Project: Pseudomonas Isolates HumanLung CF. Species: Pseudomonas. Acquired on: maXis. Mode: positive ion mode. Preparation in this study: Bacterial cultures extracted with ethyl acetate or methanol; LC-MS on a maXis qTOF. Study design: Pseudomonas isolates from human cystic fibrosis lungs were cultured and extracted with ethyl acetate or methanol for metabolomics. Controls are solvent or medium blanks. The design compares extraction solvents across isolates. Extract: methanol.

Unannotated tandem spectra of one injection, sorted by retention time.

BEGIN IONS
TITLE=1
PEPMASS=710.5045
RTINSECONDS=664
120.9651 425
137.1319 255
163.1426 212
164.0079 970
226.9519 308
237.2228 386
413.2054 269
431.2237 227
495.2599 482
547.4706 999
548.4752 287
569.4548 258
588.4717 212
664.4523 404
706.4364 605
707.4568 361
708.4503 251
708.5062 220
END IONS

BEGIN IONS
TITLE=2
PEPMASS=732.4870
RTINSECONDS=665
167.9802 742
176.1336 207
185.9908 688
299.1948 999
300.1998 284
413.2095 911
435.1891 300
478.2318 999
490.3125 223
492.6016 188
549.5141 196
567.2474 181
569.3344 230
591.5291 242
689.4027 415
728.4572 511
729.4595 323
730.4655 223
END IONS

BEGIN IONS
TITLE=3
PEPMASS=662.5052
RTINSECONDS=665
97.0693 79
109.0998 94
136.1191 82
231.0855 110
237.2213 131
254.2453 112
265.9644 83
392.8968 80
439.2040 148
483.2582 79
492.9505 87
521.4574 999
521.5593 80
522.4614 231
523.4882 195
557.4809 79
629.3887 90
641.9343 80
END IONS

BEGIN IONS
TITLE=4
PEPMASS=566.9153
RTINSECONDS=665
87.9328 145
90.9813 121
134.0149 109
136.0703 148
158.9661 387
177.1145 111
185.2284 109
213.8256 123
226.9494 999
228.8154 136
265.9806 121
362.9269 419
363.9372 118
430.9137 424
498.8988 148
535.6251 113
564.6016 136
565.3408 197
END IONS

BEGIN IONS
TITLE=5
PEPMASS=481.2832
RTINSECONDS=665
114.9536 148
122.0965 133
135.0025 139
141.1579 145
152.0620 139
217.1082 133
249.0534 133
255.9231 145
322.0243 166
341.1036 154
350.3557 154
412.8831 145
413.2551 139
433.3393 148
441.2990 999
441.4125 169
442.2971 366
479.7830 176
END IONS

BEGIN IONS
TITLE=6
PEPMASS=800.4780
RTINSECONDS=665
135.0025 90
167.9787 209
213.1860 78
216.9294 83
226.9514 191
299.2007 112
413.2108 336
441.2897 95
445.9596 85
451.4511 86
463.1213 86
478.2354 124
689.4039 88
732.1303 85
732.3470 79
732.4532 999
733.4622 433
796.0182 79
END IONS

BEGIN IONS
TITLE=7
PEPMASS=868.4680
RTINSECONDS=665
226.9513 345
299.3174 116
351.2351 118
393.2321 109
413.2101 144
433.1788 109
438.2913 111
441.2971 553
455.3137 601
478.2395 162
732.4525 999
733.4590 332
735.4693 149
736.4880 125
777.5073 109
800.4578 219
801.4404 177
865.8289 111
END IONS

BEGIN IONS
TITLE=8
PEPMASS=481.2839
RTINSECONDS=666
135.0046 187
141.1497 280
189.1069 229
203.1763 182
209.0489 205
211.1570 191
243.1199 191
290.1765 187
295.9736 196
319.2339 187
373.2136 229
377.7319 215
413.1736 196
441.2968 999
442.3033 308
463.2447 196
478.7630 243
479.1636 187
END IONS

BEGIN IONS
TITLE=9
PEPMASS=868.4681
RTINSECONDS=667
167.9929 112
221.9809 107
226.9536 311
260.1606 117
413.2086 130
413.2544 105
414.2703 144
439.3284 107
441.2934 352
455.2607 123
455.3047 354
478.2307 171
563.8398 103
564.9223 105
567.8969 121
732.4520 999
733.4531 530
801.4421 210
END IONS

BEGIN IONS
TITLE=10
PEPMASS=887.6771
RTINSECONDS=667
167.9757 100
171.0089 76
226.9494 98
304.9783 73
315.1554 112
330.1647 84
443.3284 90
455.3104 999
456.3160 316
457.3257 153
496.3393 108
498.9059 146
524.8442 95
732.4530 77
734.4712 76
815.5071 68
883.7756 71
885.2963 68
END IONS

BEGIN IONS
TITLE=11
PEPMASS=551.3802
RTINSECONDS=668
158.0770 427
184.1087 374
186.0901 458
209.0114 320
254.0767 351
268.1344 397
298.2987 336
316.3785 442
331.6738 427
361.2645 374
370.8341 351
374.2711 328
378.3391 343
419.2130 389
465.2508 328
481.2686 999
482.2660 389
549.3392 374
END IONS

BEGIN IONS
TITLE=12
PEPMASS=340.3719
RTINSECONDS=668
116.1104 506
135.0058 661
144.1375 577
172.1686 746
219.0852 647
223.8224 577
241.1075 605
252.8730 605
291.8293 591
303.3057 577
306.1258 703
314.1917 591
321.3167 520
326.2070 718
338.1768 492
338.2244 535
338.3379 999
END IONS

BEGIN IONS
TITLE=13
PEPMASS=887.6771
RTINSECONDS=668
158.9639 65
167.0075 74
226.9507 113
265.9755 65
329.1747 65
405.2166 65
443.3030 68
455.3110 999
456.3138 348
457.2730 109
457.3172 93
459.2237 73
531.8777 72
603.5235 70
732.4755 77
748.4223 82
838.8815 74
869.5545 66
END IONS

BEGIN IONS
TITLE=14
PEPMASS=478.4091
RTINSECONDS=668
127.1456 515
133.0834 484
142.1653 505
152.0420 694
226.9408 547
267.9422 526
271.1302 526
276.1623 757
301.0161 494
306.1641 494
413.1855 620
433.3318 810
435.3587 505
441.2972 999
446.2780 515
446.7910 568
459.2979 547
476.3100 673
END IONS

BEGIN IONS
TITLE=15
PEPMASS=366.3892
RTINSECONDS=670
109.0998 320
121.0632 221
137.1354 328
149.1328 478
163.1439 225
184.8874 205
195.1772 261
212.1995 217
220.0379 213
220.2446 205
226.9533 308
251.2373 312
268.2653 355
297.0945 237
310.0623 229
331.3366 569
349.3457 999
350.3495 391
END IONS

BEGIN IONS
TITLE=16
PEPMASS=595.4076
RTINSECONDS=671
184.8931 634
191.0685 731
212.2111 585
215.0989 536
226.9503 804
256.9618 671
270.2437 548
336.9493 561
356.0580 585
392.0573 536
482.3621 548
509.2672 695
525.2828 671
526.2942 804
551.6040 792
593.3431 768
593.5140 999
593.8663 634
END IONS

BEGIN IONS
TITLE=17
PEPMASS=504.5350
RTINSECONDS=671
141.0138 425
167.0284 435
257.2362 494
294.2515 484
303.1816 484
359.2148 435
367.2231 633
371.7435 544
432.8310 494
433.7505 504
436.1696 445
437.2362 435
437.3629 504
459.2417 484
471.7243 494
486.3467 445
496.8101 999
501.3005 771
END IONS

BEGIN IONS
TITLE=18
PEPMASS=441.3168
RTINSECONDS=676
103.0774 459
127.9041 505
139.0713 459
155.0327 655
218.1149 551
236.9981 597
245.0661 517
259.1158 528
271.1537 551
273.0474 517
275.1045 471
287.1414 540
412.1838 494
433.9824 528
438.2373 999
439.2429 712
439.2898 528
439.3391 643
END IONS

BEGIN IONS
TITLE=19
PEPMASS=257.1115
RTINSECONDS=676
90.9756 850
175.0710 786
187.0525 957
214.0525 850
214.1573 786
217.0407 829
219.2741 808
243.1853 850
255.1436 999
END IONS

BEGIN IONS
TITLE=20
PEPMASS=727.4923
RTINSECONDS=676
132.9850 394
164.0130 326
167.9873 333
200.9578 326
226.9512 748
413.1983 326
420.8790 333
430.9100 517
431.8049 347
598.8950 326
605.9024 394
685.4350 999
686.4401 530
695.4409 360
724.4400 313
724.5101 415
725.4227 326
725.4831 626
END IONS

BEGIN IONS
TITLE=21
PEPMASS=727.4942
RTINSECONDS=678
167.9819 243
226.9523 682
233.0419 262
270.9766 243
303.0565 219
389.2452 224
401.9356 327
478.2463 243
486.2848 238
589.5102 313
657.3591 345
668.9595 383
674.8956 276
685.4321 999
686.4313 378
723.9923 313
725.4410 299
725.4996 401
END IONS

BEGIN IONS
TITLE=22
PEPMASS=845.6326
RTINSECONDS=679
158.9689 403
199.1695 411
216.9208 467
216.9471 459
226.9505 395
243.9501 443
298.0212 395
409.8246 354
414.2064 387
455.3107 491
500.1553 411
707.4454 539
711.2976 362
774.5038 346
776.5372 387
820.7784 419
842.5945 370
843.5058 999
END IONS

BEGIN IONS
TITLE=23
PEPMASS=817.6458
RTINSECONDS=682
216.9191 175
226.9559 214
229.0382 99
243.9400 89
270.9775 202
303.1712 101
350.0169 101
396.1374 97
441.3039 128
525.2327 89
609.0018 119
616.8090 107
654.9041 93
780.0171 105
814.3780 91
815.3082 103
815.5129 999
816.0563 119
END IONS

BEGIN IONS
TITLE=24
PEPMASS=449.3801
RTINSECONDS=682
74.9059 641
127.0394 728
147.0064 629
160.8864 641
242.9300 986
292.2073 641
317.1654 506
340.1636 666
381.3077 666
382.2960 654
385.1818 481
394.2270 592
444.2470 777
445.4682 555
446.2852 876
447.2147 876
447.2747 999
447.3809 567
END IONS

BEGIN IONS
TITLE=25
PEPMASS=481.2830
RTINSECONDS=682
141.1272 216
142.1312 239
173.0787 239
218.1062 253
226.9506 239
232.1350 295
232.8934 212
275.0038 244
283.1669 272
309.1625 235
395.0491 262
412.1638 216
412.2244 244
441.2989 999
443.3082 308
464.7480 262
479.2410 396
479.2994 253
END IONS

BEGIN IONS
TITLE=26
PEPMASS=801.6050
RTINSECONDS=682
160.9621 265
190.9201 270
209.0377 329
218.9091 253
226.9506 999
265.1687 335
270.9803 312
349.0609 288
408.7577 294
494.1706 288
575.6898 270
625.2428 353
661.4631 306
732.4500 764
733.4702 359
734.4539 364
771.5219 300
799.4839 647
END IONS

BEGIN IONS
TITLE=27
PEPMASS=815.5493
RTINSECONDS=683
105.0993 582
135.0002 483
158.9641 494
197.0816 505
197.9780 560
216.9266 516
231.1630 538
325.9563 571
358.9548 582
360.0337 483
430.8962 670
466.4543 538
515.8907 483
611.9467 516
786.0134 516
791.5286 538
812.4829 626
813.4885 999
END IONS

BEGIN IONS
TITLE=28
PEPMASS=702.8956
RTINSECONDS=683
48.8975 86
157.1232 90
158.9646 188
185.9984 91
226.9506 999
257.1059 97
268.1155 86
362.9246 320
380.2426 102
430.9156 378
498.9066 156
499.8961 79
537.3442 81
566.8843 84
573.0483 98
665.4453 88
669.4649 144
669.9952 111
END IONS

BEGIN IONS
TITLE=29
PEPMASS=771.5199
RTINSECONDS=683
158.9640 440
195.0041 228
226.9499 999
265.9641 233
300.0305 141
327.1644 136
362.9269 387
430.9122 233
447.8988 133
487.3259 141
498.9040 484
504.9589 143
566.8865 402
634.8765 259
706.4400 187
722.9017 138
767.5427 302
769.4769 202
END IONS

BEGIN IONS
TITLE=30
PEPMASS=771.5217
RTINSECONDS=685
108.0755 134
158.9638 190
226.9519 999
229.0019 126
298.9180 159
353.2139 134
362.9217 668
430.9153 422
441.3077 144
498.7807 152
498.8992 362
518.0026 149
624.7548 142
702.8694 134
705.3820 132
768.0380 129
768.5375 137
769.5010 195
END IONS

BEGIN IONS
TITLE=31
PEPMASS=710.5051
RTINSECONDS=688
120.9667 261
135.0024 308
152.8233 303
158.9589 406
164.0100 579
165.0158 266
262.8731 271
439.2098 285
495.2622 999
495.2984 275
496.2658 532
551.3294 374
552.3346 336
663.4520 630
664.4575 341
706.5025 280
708.4584 425
708.5079 518
END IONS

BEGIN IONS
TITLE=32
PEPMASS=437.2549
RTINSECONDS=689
216.9264 761
232.9874 650
236.9858 586
267.7831 745
268.0240 618
287.1446 872
320.8669 666
385.3416 650
393.1451 618
414.3921 888
417.2511 872
431.1972 793
434.2185 714
434.8074 729
435.2126 999
435.2634 650
435.3103 793
435.4813 840
END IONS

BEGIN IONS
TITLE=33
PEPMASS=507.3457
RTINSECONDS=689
78.9311 66
129.9940 67
226.9501 92
275.1356 70
285.2967 70
362.3285 68
396.8858 77
437.2352 80
454.8772 84
459.2030 81
469.3266 214
470.3421 121
496.8097 67
503.3188 73
504.5107 999
505.2802 93
505.4025 102
505.5137 403
END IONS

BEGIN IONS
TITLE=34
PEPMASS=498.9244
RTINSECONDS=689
150.1737 65
158.9609 259
173.0314 69
226.9506 999
227.9559 78
265.9953 67
292.9626 75
294.9330 124
315.1698 69
416.0990 75
418.7534 83
430.9135 136
437.2628 72
455.3174 139
456.3050 102
463.2880 86
464.7366 72
497.2820 201
END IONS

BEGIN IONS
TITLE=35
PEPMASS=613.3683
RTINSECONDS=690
76.0831 511
158.9690 533
177.1118 500
226.9513 999
241.0985 511
266.9990 533
270.9731 965
401.9592 522
483.2754 666
501.3568 511
501.6865 666
515.8675 511
579.5147 522
590.3752 533
610.3954 555
611.3425 577
611.4037 555
611.4815 522
END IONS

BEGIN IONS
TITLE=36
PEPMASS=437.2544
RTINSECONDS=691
135.0046 999
156.9533 699
208.7871 959
253.1294 779
263.2375 919
270.9731 759
273.0765 959
302.9870 819
315.0953 719
320.8673 679
369.6665 779
419.2661 879
434.1848 799
435.1704 500
435.2910 639
END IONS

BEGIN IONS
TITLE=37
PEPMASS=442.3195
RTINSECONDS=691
139.0758 453
142.9409 474
145.0850 464
173.0836 567
199.0652 412
222.1231 464
223.0374 402
225.1879 464
245.0906 432
245.1498 608
275.1122 577
282.2263 402
304.9677 412
311.1802 556
337.1423 453
399.2561 587
439.2357 999
440.2879 484
END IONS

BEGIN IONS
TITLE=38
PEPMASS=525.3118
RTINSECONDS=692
155.0647 511
157.9895 511
184.8925 590
253.0629 545
280.3044 613
382.1841 556
440.1752 545
450.9516 500
455.3047 999
485.0085 568
486.9427 522
490.3083 636
516.5224 545
522.2993 579
522.6005 988
522.7950 545
523.3592 500
523.5808 795
END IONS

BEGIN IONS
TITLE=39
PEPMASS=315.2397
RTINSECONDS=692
102.0899 599
132.0823 588
185.0386 635
186.1309 505
187.0577 494
198.2127 517
231.0808 517
249.9046 505
312.3606 423
313.1664 999
313.1999 317
END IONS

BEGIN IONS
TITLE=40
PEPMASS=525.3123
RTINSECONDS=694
129.9919 458
184.8984 411
195.1190 448
295.1295 430
323.1857 402
324.8546 430
326.3445 486
378.7157 542
383.8556 430
387.2074 420
403.1499 458
415.2113 420
437.2427 420
460.4154 420
461.2098 411
522.5944 710
522.6036 616
523.2913 999
END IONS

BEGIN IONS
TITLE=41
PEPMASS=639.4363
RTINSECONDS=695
132.9874 427
187.0989 487
226.9473 675
232.9967 367
247.8242 384
280.8882 367
283.2741 512
297.0020 384
303.0397 384
311.2947 427
316.0538 419
434.9489 419
569.3178 683
570.3272 752
634.6810 444
637.3846 658
637.4333 999
637.6066 572
END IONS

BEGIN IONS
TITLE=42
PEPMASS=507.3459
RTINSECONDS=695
200.0972 96
226.9473 84
242.0172 92
254.1502 94
256.2590 82
332.8642 114
370.9960 97
407.1785 84
409.1722 99
423.4164 96
437.2338 341
441.2954 212
504.2632 127
504.3600 92
504.4198 84
504.5139 999
505.3178 94
505.5170 797
END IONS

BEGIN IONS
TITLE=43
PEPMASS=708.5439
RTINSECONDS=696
383.1418 42
439.2028 188
440.2061 55
495.2654 729
496.2671 252
497.2731 52
551.3282 401
552.3310 128
553.3320 62
607.3922 184
608.3942 66
609.3984 36
663.4535 999
664.4586 498
665.4588 124
END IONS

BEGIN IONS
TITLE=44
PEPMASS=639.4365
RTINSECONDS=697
205.9395 317
233.9815 324
253.9470 331
293.2896 358
353.2214 365
371.1527 365
429.7730 378
508.6805 391
519.4527 391
540.9424 351
553.2980 317
569.3116 999
573.9625 655
595.3505 324
603.3973 317
620.0493 331
620.3615 351
636.4341 331
END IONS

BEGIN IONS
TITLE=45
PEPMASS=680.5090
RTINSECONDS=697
135.0024 80
226.9539 101
439.2040 382
440.2103 149
495.2645 999
496.2675 486
497.2795 144
551.3260 328
552.3328 192
607.3968 144
615.4949 115
616.4957 139
663.4547 923
664.4536 417
665.4496 190
666.4587 85
677.4907 89
678.4669 96
END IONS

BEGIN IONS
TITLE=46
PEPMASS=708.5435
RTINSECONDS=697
439.2025 177
440.2027 56
495.2651 669
496.2702 196
497.2681 52
551.3279 289
552.3311 132
607.3913 163
608.3932 56
663.4539 999
664.4571 419
665.4606 87
END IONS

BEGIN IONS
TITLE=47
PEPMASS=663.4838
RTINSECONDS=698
158.9648 111
195.1187 70
226.9511 79
307.1051 79
382.9511 72
383.1428 198
438.0952 70
439.2034 491
440.2046 106
495.2650 999
496.2268 67
496.2682 439
521.4606 77
551.3273 274
552.3356 97
607.3878 357
608.3931 157
609.3995 97
END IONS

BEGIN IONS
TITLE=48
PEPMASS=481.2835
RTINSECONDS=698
150.0298 591
166.0936 774
190.2140 675
293.1737 760
311.9286 549
312.2238 577
314.9332 647
341.8865 591
353.6927 577
359.1165 591
420.3958 633
441.2922 999
442.3043 915
446.4972 633
464.2691 746
479.2090 577
479.2513 577
479.3120 802
END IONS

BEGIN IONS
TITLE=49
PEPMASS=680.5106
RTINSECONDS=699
226.9579 67
383.1408 62
439.2017 249
440.2077 109
495.2662 678
496.2688 261
497.2678 85
551.3282 279
552.3279 81
607.3881 232
615.4933 129
616.4942 83
663.4544 999
664.4586 555
665.4536 139
677.4084 48
678.4086 48
678.4738 67
END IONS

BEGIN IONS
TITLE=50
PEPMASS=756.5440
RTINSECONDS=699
94.0648 464
95.0685 81
184.0686 78
226.9499 142
252.1715 90
265.9565 74
267.1812 92
482.9564 74
488.8772 90
507.3130 80
551.3226 119
617.3079 92
617.5013 90
685.4377 999
686.4362 514
687.4493 189
753.0209 90
754.7471 78
END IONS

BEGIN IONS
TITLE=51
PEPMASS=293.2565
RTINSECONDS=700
65.9425 64
96.9634 65
102.0880 77
128.0977 80
135.0949 70
140.1064 84
142.1228 125
153.1482 71
158.9634 277
160.1333 999
161.1365 70
165.0823 62
201.1792 62
226.9539 295
251.1425 68
262.0416 64
273.2136 188
274.2180 68
END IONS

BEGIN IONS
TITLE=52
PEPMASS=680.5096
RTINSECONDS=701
226.9496 50
363.1730 77
383.1423 75
439.2034 358
440.2061 106
495.2653 838
496.2687 256
497.2697 71
551.3270 460
552.3332 125
553.3390 55
607.3863 169
608.3915 118
615.4910 166
663.4521 999
664.4579 509
665.4604 140
678.4763 57
END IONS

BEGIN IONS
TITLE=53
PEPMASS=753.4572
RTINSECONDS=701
93.0635 68
94.0655 181
226.9471 86
226.9694 57
419.2565 65
496.2488 55
524.3481 57
537.3252 60
629.9326 57
683.4491 72
685.4341 999
686.4391 361
686.5070 104
687.4416 119
688.4330 63
709.3960 78
710.4188 59
749.4952 59
END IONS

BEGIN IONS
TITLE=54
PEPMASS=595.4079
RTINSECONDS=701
169.1383 495
227.1210 511
271.1539 406
303.1349 390
327.1712 398
391.9113 398
392.8887 382
431.3213 333
438.2369 333
525.2853 999
525.3326 390
543.3004 390
550.5919 479
584.3528 374
592.5216 414
592.5770 357
593.3279 511
593.3883 341
END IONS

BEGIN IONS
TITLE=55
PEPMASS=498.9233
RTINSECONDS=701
71.9885 77
106.9985 77
158.9629 188
175.0159 79
226.9508 999
226.9891 84
228.9658 84
294.9418 85
333.1194 96
362.9280 94
429.3236 85
453.3043 84
458.9491 89
464.3078 82
467.0901 79
495.2854 77
496.3708 109
497.2521 148
END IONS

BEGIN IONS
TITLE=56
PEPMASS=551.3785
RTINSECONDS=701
135.0024 543
158.9690 466
199.0935 466
243.1294 456
284.2995 466
309.0959 456
313.1813 485
325.1124 456
360.2297 621
364.0689 446
410.2753 475
464.1835 495
474.3680 611
481.2639 553
503.2321 533
549.3223 718
549.4762 999
549.6071 621
END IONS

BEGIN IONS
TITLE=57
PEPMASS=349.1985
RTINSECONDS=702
101.9190 856
104.0025 877
129.9938 734
150.0881 734
160.1298 775
209.0977 979
217.0990 755
280.1211 877
306.2407 836
316.2866 999
329.0267 979
335.1469 734
347.1299 816
347.1692 734
END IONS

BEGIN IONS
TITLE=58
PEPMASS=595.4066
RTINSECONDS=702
129.9854 610
144.0754 895
171.1025 623
189.0849 597
199.0978 610
202.0349 623
226.9498 999
235.1055 831
249.0152 636
257.1303 597
276.1559 597
311.2960 675
331.1812 610
509.2648 844
525.2969 805
526.2946 597
550.5920 805
593.4498 649
END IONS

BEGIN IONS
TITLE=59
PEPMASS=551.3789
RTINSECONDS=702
83.0091 443
129.9847 471
199.0904 603
207.9370 575
213.0374 443
243.1167 462
281.9401 481
309.9810 396
323.8718 547
351.8574 452
352.3352 415
398.9252 452
425.2145 462
458.7932 556
481.1645 481
481.2658 999
482.2632 424
503.2378 518
END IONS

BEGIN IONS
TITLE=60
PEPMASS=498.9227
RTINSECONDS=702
107.9843 103
121.8611 95
158.9631 290
184.8843 95
199.0034 90
205.1064 105
205.7822 95
226.9509 999
227.9561 101
238.2429 95
294.9422 224
362.9261 360
430.9116 288
433.2376 105
455.3193 173
496.2826 204
497.2391 99
497.3198 92
END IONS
